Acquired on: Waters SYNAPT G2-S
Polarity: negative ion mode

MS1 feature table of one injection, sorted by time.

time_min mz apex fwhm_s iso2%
4.48 196.921 2.2e2 39 -
4.50 228.893 3.2e2 57 -
4.50 300.908 3.2e2 14 -
4.50 436.876 2.2e2 12 -
4.50 542.818 2.1e2 23 -
4.50 644.850 2.1e2 20 -
4.51 589.899 2.7e2 7 -
4.51 254.927 2.6e2 26 -
4.51 292.891 2.4e2 9 -
4.51 822.790 2.1e2 9 -
4.53 686.814 3.1e2 45 -
4.53 460.874 3.1e2 12 -
4.53 341.866 2.6e2 10 -
4.53 385.942 2.3e2 11 -
4.53 236.870 2.2e2 13 -
4.55 352.919 4.5e2 13 -
4.55 521.912 3.3e2 14 -
4.55 322.865 2.5e2 15 -
4.56 656.884 7.6e2 56 -
4.56 256.910 4.6e2 12 -
4.56 416.893 3.9e2 12 -
4.56 308.100 3.4e2 7 -
4.56 550.843 3.4e2 37 -
4.56 160.976 2.6e2 12 -
4.56 384.891 2.0e2 10 -
4.58 602.834 2.4e2 7 -
4.61 718.855 3.3e2 30 -
4.61 570.890 2.4e2 7 -
4.61 366.920 2.1e2 9 -
4.63 248.900 3.6e2 22 -
4.63 460.839 2.6e2 8 -
4.63 214.914 2.5e2 20 -
4.63 116.929 2.3e2 14 -
4.63 624.848 2.2e2 13 -
4.64 618.831 3.8e2 17 -
4.64 602.826 3.7e2 45 -
4.64 754.812 2.2e2 10 -
4.64 496.886 2.2e2 11 -
4.66 304.914 1.3e3 152 -
4.66 240.909 6.2e2 21 -
4.66 162.968 4.1e2 26 -
4.66 650.874 3.2e2 9 -
4.66 303.849 3.0e2 10 -
4.66 181.976 2.7e2 69 -
4.68 692.834 2.6e2 15 -
4.68 489.799 2.5e2 23 -
4.68 351.251 2.4e2 8 -
4.68 212.978 2.3e2 4 -
4.68 578.865 2.3e2 29 -
4.68 556.859 2.2e2 16 -
4.70 255.233 6.5e2 99 -
4.70 326.902 3.7e2 43 -
4.70 510.877 2.7e2 11 -
4.70 792.857 2.5e2 45 -
4.70 520.863 2.1e2 13 -
4.70 250.964 2.1e2 23 -
4.71 303.846 3.3e2 18 -
4.71 210.950 2.7e2 25 -
4.71 245.876 2.3e2 13 -
4.71 558.886 2.2e2 25 -
4.71 365.887 2.1e2 44 -
4.73 360.913 9.2e2 248 -
4.73 650.866 4.7e2 27 -
4.73 280.967 4.6e2 38 -
4.73 113.989 3.8e2 24 -
4.73 536.885 2.6e2 26 -
4.73 318.953 2.3e2 28 -
4.73 244.877 2.1e2 9 -
4.75 534.875 4.2e2 21 -
4.75 279.857 2.4e2 16 -
4.75 226.965 2.3e2 13 -
4.75 482.858 2.1e2 28 -
4.76 435.854 3.1e2 38 -
4.76 476.839 2.8e2 38 -
4.76 702.786 2.1e2 13 -
4.76 670.814 2.1e2 11 -
4.79 453.925 4.5e2 33 -
4.79 218.983 3.5e2 27 -
4.79 612.807 3.2e2 7 -
4.79 158.979 3.0e2 60 -
4.81 248.907 3.0e2 11 -
4.81 390.894 2.8e2 20 -
4.81 480.851 2.2e2 49 -
4.83 582.879 9.9e2 203 -
4.83 618.826 4.9e2 17 -
4.83 322.905 4.7e2 12 -
4.83 512.857 3.8e2 7 -
4.83 176.960 2.7e2 23 -
4.83 557.788 2.0e2 31 -
4.84 176.930 4.0e2 14 -
4.84 718.852 3.9e2 25 -
4.84 434.909 3.1e2 9 -
4.84 358.935 2.6e2 35 -
4.84 311.934 2.4e2 37 -
4.86 790.814 3.2e2 8 -
4.86 521.913 3.1e2 34 -
4.86 212.977 2.9e2 15 -
4.86 354.926 2.2e2 8 -
4.86 644.849 2.2e2 11 -
4.88 654.844 6.4e2 42 -
4.88 512.852 5.5e2 39 -
4.88 322.862 3.5e2 12 -
4.88 237.871 2.5e2 7 -
4.90 528.859 4.3e2 30 -
4.90 258.917 3.7e2 14 -
4.90 344.876 2.7e2 27 -
4.90 210.951 2.3e2 9 -
4.90 468.894 2.0e2 29 -
4.91 245.043 2.6e2 33 -
4.93 497.816 3.4e2 14 -
4.93 379.921 3.3e2 24 -
4.93 254.926 3.3e2 11 -
4.93 510.880 2.9e2 18 -
4.93 754.802 2.8e2 33 -
4.93 210.905 2.4e2 34 -
4.93 276.948 2.3e2 14 -
4.93 482.852 2.1e2 9 -
4.95 102.957 5.7e2 47 -
4.95 465.847 2.9e2 44 -
4.95 212.981 2.4e2 18 -
4.98 249.964 5.6e2 40 -
4.98 466.888 4.9e2 24 -
4.98 243.947 2.8e2 58 -
4.98 604.870 2.5e2 82 -
4.98 238.869 2.0e2 6 -
4.99 490.899 2.5e2 16 -
4.99 550.845 2.3e2 23 -
4.99 369.863 2.0e2 11 -
5.01 306.919 6.5e2 135 -
5.01 358.873 3.2e2 6 -
5.01 166.925 2.8e2 4 -
5.03 240.911 5.8e2 104 -
5.03 300.905 3.7e2 18 -
5.03 322.912 3.4e2 9 -
5.03 587.856 2.6e2 13 -
5.03 570.888 2.5e2 25 -
5.03 528.826 2.0e2 35 -
5.04 207.012 1.5e3 7 -
5.04 246.920 3.9e2 32 -
5.04 460.871 3.3e2 23 -
5.04 660.864 2.8e2 10 -
5.04 254.906 2.4e2 62 -
5.08 724.871 4.1e2 23 -
5.08 322.904 3.6e2 7 -
5.08 86.986 2.3e2 39 -
5.08 544.825 2.2e2 35 -
5.10 255.234 4.3e2 15 -
5.10 292.986 4.1e2 15 -
5.10 300.901 2.8e2 10 -
5.11 526.864 2.7e2 20 -
5.13 86.976 3.2e2 52 -
5.13 417.844 2.9e2 13 -
5.13 458.879 2.7e2 31 -
5.16 514.892 1.3e3 294 -
5.16 208.963 3.3e2 8 -
5.16 292.890 2.9e2 51 -
5.16 488.892 2.1e2 45 -
5.16 626.873 2.1e2 20 -
5.18 186.113 1.1e3 5 -
5.18 308.098 4.4e2 18 -
5.18 208.095 3.5e2 7 -
5.18 602.862 3.1e2 7 -
5.18 318.953 2.7e2 9 -
5.18 258.917 2.7e2 35 -
5.18 254.101 2.5e2 6 -
5.18 460.838 2.1e2 31 -
5.19 654.851 4.1e2 10 -
5.19 234.871 2.4e2 14 -
5.19 670.808 2.4e2 22 -
5.19 184.950 2.2e2 33 -
5.21 596.846 4.3e2 38 -
5.21 634.800 2.9e2 13 -
5.21 162.955 2.8e2 45 -
5.21 716.810 2.3e2 15 -
5.21 236.871 2.0e2 13 -
5.23 238.870 3.3e2 6 -
5.23 738.791 2.1e2 5 -
5.24 372.900 4.0e2 41 -
5.24 686.818 3.1e2 21 -
5.24 320.924 2.5e2 31 -
5.26 426.923 4.6e2 14 -
5.26 351.251 3.1e2 11 -
5.26 515.896 2.4e2 29 -
5.26 748.784 2.2e2 25 -
5.26 210.949 2.2e2 20 -
5.28 722.831 4.6e2 15 -
5.28 440.888 4.6e2 81 -
5.28 244.887 4.2e2 13 -
5.28 279.233 4.1e2 35 -
5.28 420.905 3.8e2 16 -
5.28 550.837 2.6e2 52 -
5.28 284.268 2.5e2 29 -
5.28 589.903 2.4e2 15 -
5.28 562.898 2.3e2 30 -
5.30 444.864 5.4e2 7 -
5.30 670.817 2.4e2 9 -
5.30 566.811 2.1e2 6 -
5.31 518.869 1.3e3 223 -
5.31 382.895 9.3e2 213 -
5.31 308.916 3.5e2 57 -
5.31 686.804 2.4e2 9 -
5.31 318.952 2.3e2 68 -
5.34 290.948 5.1e2 30 -
5.34 146.939 3.2e2 30 -
5.34 790.818 2.6e2 22 -
5.34 521.916 2.6e2 12 -
5.34 290.883 2.3e2 10 -
5.34 167.917 2.2e2 11 -
5.36 298.942 1.2e3 235 -
5.36 240.928 4.1e2 13 -
5.36 502.901 4.1e2 8 -
5.36 176.930 3.5e2 25 -
5.36 702.793 2.2e2 17 -
5.38 434.915 5.4e2 15 -
5.38 796.835 2.3e2 39 -
5.38 322.865 2.1e2 11 -
5.39 284.934 2.9e2 9 -
5.41 466.854 4.8e2 32 -
5.41 150.938 4.0e2 21 -
5.41 566.813 3.2e2 62 -
5.43 238.870 2.8e2 26 -
5.43 482.855 2.4e2 33 -
5.44 281.248 6.4e2 30 -
5.44 398.901 4.9e2 55 -
5.44 654.831 3.5e2 13 -
5.44 444.870 3.2e2 9 -
5.44 494.910 2.6e2 17 -
5.46 173.083 3.2e2 17 -
5.46 558.885 3.1e2 32 -
5.46 344.875 2.9e2 27 -
5.46 386.940 2.8e2 33 -
5.48 648.826 3.5e2 24 -
5.48 858.806 2.1e2 15 -
5.50 261.035 4.5e2 5 -
5.50 263.051 3.3e2 14 -
5.50 664.832 2.6e2 16 -
5.50 556.881 2.2e2 52 -
5.50 822.790 2.1e2 25 -
5.52 195.064 5.4e2 7 -
5.52 240.930 2.8e2 35 -
5.52 331.039 2.6e2 13 -
5.52 616.821 2.4e2 6 -
5.52 507.807 2.3e2 16 -
5.54 446.905 1.4e3 252 -
5.54 237.871 3.0e2 33 -
5.54 634.799 2.2e2 19 -
5.56 229.941 3.0e2 4 -
5.56 226.966 2.5e2 28 -
5.56 480.849 2.2e2 55 -
5.56 134.961 2.1e2 10 -
5.58 175.960 5.5e2 29 -
5.58 508.875 3.6e2 9 -
5.58 686.815 3.2e2 15 -
5.58 322.905 3.1e2 12 -
5.58 716.815 3.1e2 12 -
5.58 216.944 2.8e2 25 -
5.58 864.824 2.3e2 5 -
5.58 351.250 2.2e2 11 -
5.59 570.888 2.9e2 30 -
5.59 452.878 2.7e2 31 -
5.59 194.940 2.5e2 41 -
5.59 184.951 2.2e2 21 -
5.59 284.268 2.1e2 21 -
5.61 660.859 4.1e2 38 -
5.61 243.947 2.4e2 51 -
5.63 330.914 5.5e2 72 -
5.63 214.914 3.4e2 15 -
5.63 326.903 3.2e2 41 -
5.63 308.891 3.1e2 11 -
5.63 792.855 2.5e2 8 -
5.63 435.854 2.3e2 41 -
5.63 234.871 2.3e2 22 -
5.64 602.861 3.7e2 21 -
5.64 475.837 2.9e2 50 -
5.64 460.836 2.7e2 9 -
5.64 502.893 2.6e2 14 -
5.64 132.927 2.2e2 12 -
5.66 450.882 1.4e3 298 -
5.66 314.907 5.6e2 19 -
5.66 550.842 3.5e2 11 -
5.66 385.938 3.4e2 56 -
5.66 300.909 2.8e2 7 -
5.66 860.736 2.4e2 8 -
5.66 170.944 2.2e2 28 -
5.66 250.965 2.2e2 14 -
5.68 376.905 3.4e2 68 -
5.68 670.848 2.9e2 30 -
5.68 254.926 2.8e2 14 -
5.68 227.091 2.8e2 5 -
5.68 104.954 2.5e2 20 -
5.71 248.901 3.2e2 6 -
5.71 118.966 3.0e2 20 -
5.71 271.877 3.0e2 10 -
5.71 660.867 2.9e2 19 -
5.71 182.955 2.5e2 17 -
5.72 284.931 4.4e2 21 -
5.72 407.850 3.8e2 22 -
5.72 578.868 3.4e2 12 -
5.72 160.922 2.6e2 25 -
5.72 534.880 2.3e2 11 -
5.72 644.848 2.3e2 35 -
5.72 556.858 2.2e2 39 -
5.74 388.913 2.7e2 7 -
5.74 576.860 2.6e2 13 -
5.74 790.813 2.5e2 18 -
5.74 390.886 2.2e2 10 -
5.76 587.861 2.9e2 6 -
5.76 397.858 2.8e2 46 -
5.76 536.881 2.7e2 23 -
5.76 792.856 2.5e2 37 -
5.76 258.919 2.3e2 10 -
5.76 244.880 2.2e2 16 -
5.78 228.893 2.7e2 42 -
5.79 496.886 3.5e2 33 -
5.79 324.863 3.3e2 22 -
5.79 308.920 2.8e2 12 -
5.79 670.817 2.7e2 9 -
5.81 524.886 6.6e2 29 -
5.81 580.842 3.2e2 12 -
5.81 512.856 3.1e2 16 -
5.81 502.899 2.9e2 8 -
5.81 225.074 2.3e2 15 -
5.83 347.134 3.1e2 8 -
5.83 416.894 3.0e2 15 -
5.84 240.871 3.6e2 21 -
5.84 157.087 3.2e2 20 -
5.84 252.937 2.5e2 33 -
5.84 515.896 2.5e2 21 -
5.84 451.883 2.2e2 68 -
5.84 317.880 2.2e2 30 -
5.86 321.857 5.1e2 12 -
5.89 239.092 3.0e2 18 -
5.89 300.901 2.7e2 17 -
5.89 160.977 2.1e2 35 -
5.91 317.951 5.1e2 45 -
5.91 368.889 3.0e2 47 -
5.91 284.267 3.0e2 7 -
5.91 498.825 2.9e2 11 -
5.91 354.924 2.9e2 29 -
5.92 654.847 4.7e2 7 -
5.92 262.927 3.7e2 13 -
5.92 344.876 3.2e2 9 -
5.92 444.889 2.8e2 30 -
5.94 351.254 2.4e2 9 -
5.94 624.848 2.4e2 10 -
5.94 680.793 2.1e2 22 -
5.96 137.024 6.0e2 18 -
5.96 102.971 4.7e2 15 -
5.96 596.848 3.7e2 7 -
5.96 728.846 3.1e2 54 -
5.96 322.892 2.9e2 8 -
5.96 196.921 2.2e2 46 -
5.98 500.269 6.5e2 3 -
5.98 374.905 4.1e2 87 -
5.98 144.045 3.0e2 7 -
5.98 240.932 2.5e2 11 -
5.98 258.914 2.3e2 23 -
5.98 360.973 2.3e2 16 -
5.99 421.811 3.0e2 67 -
5.99 292.890 2.9e2 17 -
5.99 510.885 2.6e2 10 -
5.99 376.881 2.5e2 27 -
6.01 502.903 3.6e2 15 -
6.03 238.931 6.6e2 103 -
6.03 570.882 2.7e2 11 -
6.03 322.905 2.7e2 7 -
6.04 528.861 3.5e2 14 -
6.04 624.840 2.8e2 11 -
6.04 388.914 2.7e2 18 -
6.04 156.894 2.3e2 26 -
6.04 328.906 2.3e2 7 -
6.04 167.918 2.2e2 17 -
6.07 666.252 7.6e2 5 -
6.07 734.239 6.0e2 6 -
6.07 426.923 4.1e2 25 -
6.07 358.935 2.5e2 31 -
6.09 158.979 3.1e2 17 -
6.09 258.918 2.9e2 25 -
6.09 670.808 2.4e2 11 -
6.11 534.874 4.7e2 32 -
6.11 618.828 3.6e2 13 -
6.11 261.134 3.3e2 5 -
6.11 521.915 2.3e2 7 -
6.11 195.910 2.3e2 11 -
6.12 249.032 3.4e2 8 -
6.12 249.961 3.3e2 10 -
6.14 276.948 3.0e2 11 -
6.14 273.060 2.5e2 9 -
6.14 344.875 2.2e2 19 -
6.14 522.914 2.2e2 14 -
6.14 453.921 2.2e2 10 -
6.14 250.963 2.1e2 15 -
6.16 524.887 6.1e2 22 -
6.16 434.920 4.1e2 7 -
6.16 340.867 2.3e2 14 -
6.18 368.891 3.7e2 15 -
6.18 323.220 2.4e2 22 -
6.18 151.923 2.1e2 11 -
6.18 245.044 2.0e2 60 -
6.19 290.948 4.8e2 22 -
